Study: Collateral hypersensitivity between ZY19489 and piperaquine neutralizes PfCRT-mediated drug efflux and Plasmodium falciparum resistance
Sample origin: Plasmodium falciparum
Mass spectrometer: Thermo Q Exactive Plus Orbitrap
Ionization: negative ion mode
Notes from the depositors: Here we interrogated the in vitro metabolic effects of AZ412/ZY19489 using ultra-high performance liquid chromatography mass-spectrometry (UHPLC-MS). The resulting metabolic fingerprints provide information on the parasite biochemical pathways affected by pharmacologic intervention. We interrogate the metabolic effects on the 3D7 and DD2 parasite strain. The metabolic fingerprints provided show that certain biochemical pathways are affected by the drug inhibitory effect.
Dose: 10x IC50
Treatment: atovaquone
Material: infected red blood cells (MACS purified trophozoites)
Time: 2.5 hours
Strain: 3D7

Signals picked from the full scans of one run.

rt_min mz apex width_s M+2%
0.19 87.047 6.2e4 7 -
0.72 248.187 1.6e5 89 -
0.73 308.209 5.0e5 88 -
0.74 300.128 7.3e4 40 -
0.84 187.010 8.6e4 4 -
0.85 201.026 3.4e5 6 14
0.95 209.005 3.9e5 22 -
0.97 141.015 1.4e5 6 -
0.98 283.029 7.3e4 15 -
1.02 141.000 8.7e4 8 -
1.05 141.005 7.1e4 5 -
1.06 141.029 7.9e4 5 -
1.08 127.002 5.1e5 24 -
1.11 251.052 1.1e5 20 -
1.12 701.025 6.7e4 14 -
1.13 291.008 4.5e5 21 -
1.13 169.049 3.3e5 21 -
1.13 470.989 8.1e4 18 -
1.13 140.778 5.5e4 11 -
1.14 373.012 3.2e5 20 -
1.14 797.044 2.0e5 7 -
1.14 582.982 1.9e5 8 -
1.14 455.015 1.9e5 18 -
1.14 500.978 1.6e5 9 -
1.14 746.989 1.3e5 8 -
1.14 336.972 1.3e5 12 -
1.14 388.986 1.1e5 18 -
1.14 306.982 1.1e5 20 -
1.14 619.022 9.3e4 17 -
1.14 552.992 9.3e4 15 -
1.14 634.996 8.5e4 13 -
1.14 227.102 6.4e4 11 -
1.14 210.000 5.7e4 9 -
1.15 649.011 5.0e5 8 10
1.15 715.041 4.5e5 7 6
1.15 731.015 3.5e5 8 9
1.15 418.975 1.7e5 10 16
1.15 537.018 1.3e5 17 -
1.15 145.098 8.5e4 8 -
1.15 121.032 6.3e4 26 -
1.16 664.985 1.7e5 8 15
1.16 127.997 1.4e5 8 -
1.16 333.055 9.4e4 17 -
1.16 415.059 6.4e4 14 -
1.17 337.112 7.8e4 6 -
1.17 236.066 6.8e4 5 -
1.18 250.167 3.9e5 5 -
1.18 255.108 1.6e5 5 -
1.18 348.066 5.6e4 5 -
1.19 266.063 7.1e4 4 -
1.19 222.135 6.3e4 4 -
1.20 173.105 3.0e5 6 -
1.20 184.059 1.7e5 4 -
1.20 154.063 1.5e5 6 -
1.20 102.056 1.3e5 7 -
1.22 381.010 5.3e4 6 -
1.23 299.007 1.1e5 6 -
1.24 142.975 5.2e4 24 -
1.26 217.003 3.0e5 7 -
1.27 155.002 1.3e5 7 -
1.28 213.050 2.2e5 3 -
1.28 186.039 1.5e5 3 -
1.28 156.028 1.1e5 3 -
1.29 227.066 2.6e5 3 -
1.29 104.036 2.1e5 4 -
1.29 113.036 7.3e4 4 -
1.30 405.144 1.8e5 3 -
1.30 391.128 8.2e4 3 -
1.30 364.117 6.8e4 2 -
1.30 305.080 6.6e4 2 -
1.31 319.095 5.3e5 4 4
1.31 369.146 1.7e5 4 -
1.31 335.069 5.8e4 4 -
1.32 497.173 4.2e5 6 9
1.32 735.273 9.8e4 6 -
1.33 239.096 2.9e5 8 -
1.34 713.291 2.4e5 6 -
1.34 88.040 6.9e4 9 -
1.34 236.993 6.5e4 5 -
1.35 118.051 1.8e5 7 -
1.36 130.051 1.6e5 9 -
1.36 237.130 9.6e4 4 -
1.36 237.067 6.8e4 7 -
1.36 237.190 6.2e4 5 -
1.37 714.295 7.2e4 6 -
1.37 237.119 6.9e4 6 -
1.37 237.065 5.8e4 6 -
1.38 89.024 4.8e5 8 -
1.38 119.035 2.7e5 8 -
1.38 131.035 1.1e5 8 -
1.38 237.055 7.3e4 6 -
1.38 237.131 6.3e4 3 -
1.39 214.182 4.7e5 162 -
1.39 143.035 2.6e5 8 -
1.39 325.126 2.0e5 8 -
1.39 327.142 1.5e5 5 -
1.39 658.258 1.0e5 10 -
1.39 361.136 6.5e4 5 -
1.40 161.046 4.3e5 10 -
1.40 113.025 2.9e5 8 -
1.40 101.025 2.2e5 9 -
1.40 359.121 9.7e4 5 -
1.40 422.144 5.5e4 13 -
1.40 226.057 5.5e4 11 -
1.41 227.078 1.9e5 11 -
1.41 225.062 1.9e5 11 -
1.41 149.046 8.0e4 6 -
1.41 322.092 6.7e4 12 -
1.42 371.138 4.6e5 7 -
1.42 320.076 7.9e4 13 -
1.43 370.141 1.1e5 7 -
1.45 369.122 8.9e4 8 -
1.45 244.068 7.9e4 8 -
1.45 217.049 7.4e4 13 -
1.46 294.120 7.3e4 4 -
1.47 151.061 2.6e5 5 -
1.47 281.106 7.1e4 5 -
1.49 296.136 6.0e4 8 -
1.50 401.161 1.6e5 4 -
1.50 378.112 1.6e5 14 -
1.50 373.166 9.7e4 4 -
1.50 237.086 5.6e4 3 -
1.51 420.159 2.6e5 14 -
1.52 209.067 1.0e5 6 -
1.52 156.991 9.4e4 12 -
1.52 165.077 7.2e4 6 -
1.52 130.944 7.0e4 6 -
1.52 237.099 6.6e4 7 -
1.52 305.080 5.2e4 7 -
1.53 225.099 9.7e4 6 -
1.53 127.002 7.2e4 84 -
1.58 324.084 7.3e4 14 -
1.60 168.043 4.7e5 16 -
1.63 323.079 1.8e5 14 -
1.65 228.065 3.3e5 15 -
1.65 425.147 5.9e4 13 -
1.70 222.015 9.1e4 18 -
2.11 148.044 4.8e5 13 -
2.19 217.004 4.9e5 130 -
2.19 168.067 5.5e4 38 -
2.27 415.185 7.9e4 6 -
2.34 202.988 1.3e5 114 -
2.64 132.013 9.8e4 4 -
2.64 300.128 7.7e4 106 -
2.67 387.119 7.3e4 21 -
2.87 226.076 9.1e4 25 -
2.88 212.091 1.2e5 27 -
2.90 198.075 5.9e4 27 -
3.01 116.929 4.1e5 101 -
3.27 189.052 7.3e4 7 -
3.63 228.050 1.5e5 21 -
3.63 168.028 7.5e4 22 -
3.64 244.014 9.5e4 22 -
3.67 146.057 6.4e4 7 -
3.68 373.210 5.4e4 15 -
3.69 146.064 7.9e4 5 -
3.69 337.064 5.9e4 16 -
3.69 146.027 5.6e4 4 -
3.71 245.972 1.5e5 9 -
3.71 331.047 1.3e5 14 -
3.72 160.936 3.5e5 131 -
3.72 128.036 3.3e5 12 -
3.72 102.056 2.6e5 13 -
3.72 293.100 2.5e5 9 -
3.72 478.100 7.6e4 10 -
3.72 183.971 6.7e4 9 -
3.73 200.093 5.6e4 13 -
3.74 204.943 5.4e4 15 -
3.85 214.034 5.6e4 14 -
4.11 229.083 2.8e5 12 -
4.25 214.034 6.6e4 16 -
4.28 137.041 5.1e5 15 -
4.37 116.929 4.1e5 113 -
4.39 219.144 7.0e4 116 -
5.45 241.012 6.3e4 16 -
5.49 300.128 6.4e4 113 -
5.72 239.130 7.3e4 257 -
5.95 239.130 5.8e4 60 -
5.98 219.144 5.6e4 25 -
6.12 116.929 3.9e5 31 -
6.48 260.060 5.7e4 8 -
6.49 246.075 8.1e4 9 -
6.51 116.929 4.3e5 5 -
6.59 158.939 9.0e4 101 -
6.63 232.976 1.1e5 59 -
6.67 425.082 4.9e5 7 8
6.67 267.074 8.2e4 6 -
6.68 179.057 1.1e5 6 -
6.71 547.123 1.1e5 8 -
6.75 135.030 2.0e5 5 -
6.84 239.129 5.2e4 6 -
7.00 467.036 5.6e4 7 -
7.02 247.094 4.7e5 7 -
7.03 245.044 1.4e5 6 -
7.04 104.021 5.4e4 29 -
7.05 234.976 7.0e4 47 -
7.05 206.086 6.7e4 5 -
7.07 249.979 1.5e5 132 -
7.07 218.007 5.6e4 42 -
7.08 127.002 7.8e4 44 -
7.11 383.116 1.3e5 6 -
7.13 155.002 4.9e5 75 -
7.13 202.988 1.5e5 201 -
7.13 151.023 5.4e4 21 -
7.15 223.021 5.4e4 32 -
7.16 211.002 3.4e5 6 -
7.17 264.161 6.4e4 6 -
7.17 299.007 5.4e4 33 -
7.18 291.990 1.1e5 37 -
7.18 204.943 5.7e4 39 -
7.19 96.970 5.1e5 2 -
7.19 105.017 1.0e5 29 -
7.19 281.125 9.2e4 6 -
7.19 142.021 7.6e4 47 -
7.23 164.957 7.1e4 4 -
7.24 178.973 4.8e5 6 -
7.25 174.947 4.9e5 7 -
7.25 216.929 4.2e5 7 -
7.25 254.960 1.6e5 7 -
7.25 292.916 1.0e5 4 -
7.26 160.936 5.0e5 31 -
7.26 159.939 1.4e5 45 -
7.26 269.924 6.7e4 7 -
7.26 161.936 5.7e4 31 -
7.27 196.951 2.9e5 3 -
7.27 330.871 9.3e4 6 -
7.27 149.047 5.7e4 14 -
7.29 100.934 2.4e5 5 -
7.29 159.966 1.3e5 6 -
7.29 194.918 8.1e4 4 -
7.29 428.848 7.0e4 14 -
7.30 510.860 2.2e5 11 -
7.30 139.981 2.1e5 5 -
7.30 197.895 1.0e5 10 -
7.30 706.815 5.5e4 9 -
7.31 156.991 1.5e5 11 -
7.31 194.974 9.5e4 6 -
7.31 397.891 6.8e4 9 -
7.32 496.864 4.1e5 9 -
7.32 122.966 9.5e4 12 -
7.33 398.887 2.4e5 11 -
7.34 130.944 2.7e5 8 -
7.34 100.934 2.6e5 11 -
7.34 139.981 2.1e5 9 -
7.34 684.833 2.1e5 6 -
7.34 608.838 1.5e5 9 -
7.34 158.926 1.3e5 7 -
7.34 195.951 1.0e5 8 -
7.34 495.868 1.0e5 9 -
7.34 117.929 1.0e5 11 -
7.34 132.947 6.5e4 9 -
7.35 624.803 8.4e4 11 -
7.35 594.841 6.2e4 8 -
7.35 757.923 6.0e4 7 -
7.38 194.951 1.8e5 10 -
7.38 231.135 1.5e5 5 -
7.38 194.975 8.9e4 5 -
7.38 292.931 8.4e4 9 -
7.39 130.944 2.4e5 8 -
7.39 220.943 1.4e5 13 -
7.39 96.972 5.7e4 9 -
7.40 526.825 6.4e4 13 -
7.41 412.883 4.0e5 14 -
7.41 96.977 5.5e4 4 -
7.42 172.098 2.2e5 17 -
7.43 232.120 1.2e5 16 -
7.44 314.906 3.5e5 15 -
7.44 204.125 8.5e4 13 -
7.45 216.929 3.7e5 9 -
7.45 569.083 7.4e4 5 -
7.46 217.003 3.2e5 6 -
7.46 304.231 8.0e4 9 -
7.47 454.978 1.6e5 4 -
7.47 193.036 1.3e5 13 -
7.47 531.128 8.7e4 6 -
7.47 115.921 6.8e4 44 -
7.48 208.953 7.1e4 3 -
7.48 110.976 6.8e4 3 -
7.48 172.135 5.4e4 8 -
7.49 152.019 4.8e5 10 -
7.49 142.973 8.9e4 8 -
7.49 150.056 8.4e4 12 -
7.49 188.975 5.8e4 5 -
7.50 289.214 1.9e5 5 -
7.50 109.009 1.3e5 8 -
7.50 154.015 1.2e5 10 -
7.50 310.203 1.1e5 4 -
7.50 107.013 9.2e4 8 -
7.50 129.015 6.8e4 7 -
7.51 135.027 9.4e4 8 -
7.51 345.277 8.3e4 8 -
7.51 108.012 6.4e4 8 -
7.52 134.048 2.6e5 41 -
7.52 150.024 9.4e4 9 -
7.52 175.098 5.5e4 14 -
7.53 141.056 2.3e5 512 -
7.53 175.042 2.3e5 8 -
7.53 176.038 2.2e5 8 -
7.53 155.012 1.7e5 10 -
7.53 151.023 1.4e5 10 -
7.53 105.020 1.2e5 21 -
7.53 101.005 9.6e4 9 -
7.53 173.027 8.9e4 9 -
7.53 121.012 7.8e4 9 -
7.53 149.047 7.5e4 20 -
7.53 159.011 6.9e4 10 -
7.53 174.046 6.1e4 8 -
7.53 133.032 6.0e4 8 -
7.54 151.020 1.3e5 9 -
7.54 164.957 1.0e5 10 -
7.54 190.053 5.7e4 8 -
7.55 197.023 6.2e4 9 -
7.56 196.027 7.0e4 9 -
7.57 155.002 3.2e5 14 -
7.58 127.002 1.9e5 7 -
7.58 105.017 9.9e4 9 -
7.58 223.021 9.1e4 6 -
7.58 228.197 6.0e4 11 -
7.58 112.986 5.9e4 11 -
7.59 429.059 2.1e5 6 -
7.61 177.041 1.8e5 8 -
7.61 272.090 9.5e4 6 -
7.61 239.130 5.8e4 63 -
7.62 116.973 1.0e5 5 -
7.62 140.994 5.2e4 4 -
7.63 156.926 7.8e4 8 -
7.64 154.929 2.2e5 7 -
7.64 216.093 9.4e4 15 -
7.65 135.895 8.4e4 13 -
7.66 136.892 2.3e5 13 -
7.66 134.944 2.1e5 13 -
7.66 201.803 1.2e5 14 -
7.66 234.803 6.6e4 12 -
7.66 236.800 6.3e4 11 -
7.66 193.816 5.5e4 14 -
7.68 218.090 5.7e4 15 -
7.72 387.011 7.1e4 8 -
7.73 204.092 2.6e5 10 -
7.73 229.012 2.6e5 6 -
7.73 362.168 8.3e4 11 -
7.73 209.059 7.2e4 16 -
7.73 346.993 6.8e4 7 -
7.73 194.096 5.5e4 13 -
7.73 366.162 5.2e4 11 -
7.75 144.067 1.4e5 54 -
7.75 272.156 1.2e5 14 -
7.75 116.036 9.4e4 45 -
7.75 420.228 7.7e4 11 -
7.76 144.036 1.7e5 10 -
7.76 260.155 1.4e5 8 -
7.76 146.033 1.2e5 10 -
7.76 255.099 1.1e5 11 -
7.76 117.020 9.7e4 6 -
7.76 274.153 8.3e4 14 -
7.76 146.867 7.5e4 8 -
7.76 418.231 5.6e4 12 -
7.77 253.102 1.1e5 11 -
7.77 144.870 7.1e4 9 -
7.79 94.925 1.2e5 15 -
7.79 364.165 1.0e5 11 -
7.80 92.928 1.7e5 16 -
7.81 233.078 9.3e4 4 -
7.82 113.036 3.7e5 4 -
7.83 252.881 5.3e4 8 -
7.83 203.068 5.2e4 5 -
7.84 136.027 2.0e5 6 -
7.84 125.001 1.2e5 5 -
7.85 181.030 2.2e5 6 -
7.85 180.034 1.1e5 6 -
7.85 183.026 7.9e4 5 -
7.85 225.037 6.4e4 5 -
7.85 204.034 6.2e4 7 -
7.86 186.046 5.0e5 4 -
7.86 178.038 2.5e5 7 -
7.86 189.058 1.1e5 6 -
7.86 149.043 7.2e4 6 -
7.86 224.041 5.3e4 6 -
7.87 179.057 3.4e5 4 -
7.87 134.031 3.3e5 6 14
7.87 132.035 1.4e5 6 -
7.87 161.024 8.1e4 7 -
7.87 191.037 6.2e4 7 -
7.87 159.028 5.9e4 7 -
7.88 179.034 4.7e5 7 -
7.88 146.983 4.6e5 7 30
7.88 119.035 3.2e5 8 -
7.88 114.025 2.7e5 6 -
7.88 190.053 1.7e5 7 -
7.88 177.039 9.3e4 6 -
7.89 205.031 8.1e4 7 -
7.90 157.012 1.4e5 7 -
7.90 202.039 1.0e5 7 -
7.91 149.047 6.8e4 48 -
7.93 268.984 6.5e4 7 -
7.94 228.965 9.6e4 7 -
7.95 164.012 1.3e5 4 -
7.96 185.994 8.4e4 6 -
7.96 210.039 7.4e4 6 -
7.97 144.031 3.1e5 5 -
7.97 126.020 6.4e4 5 -
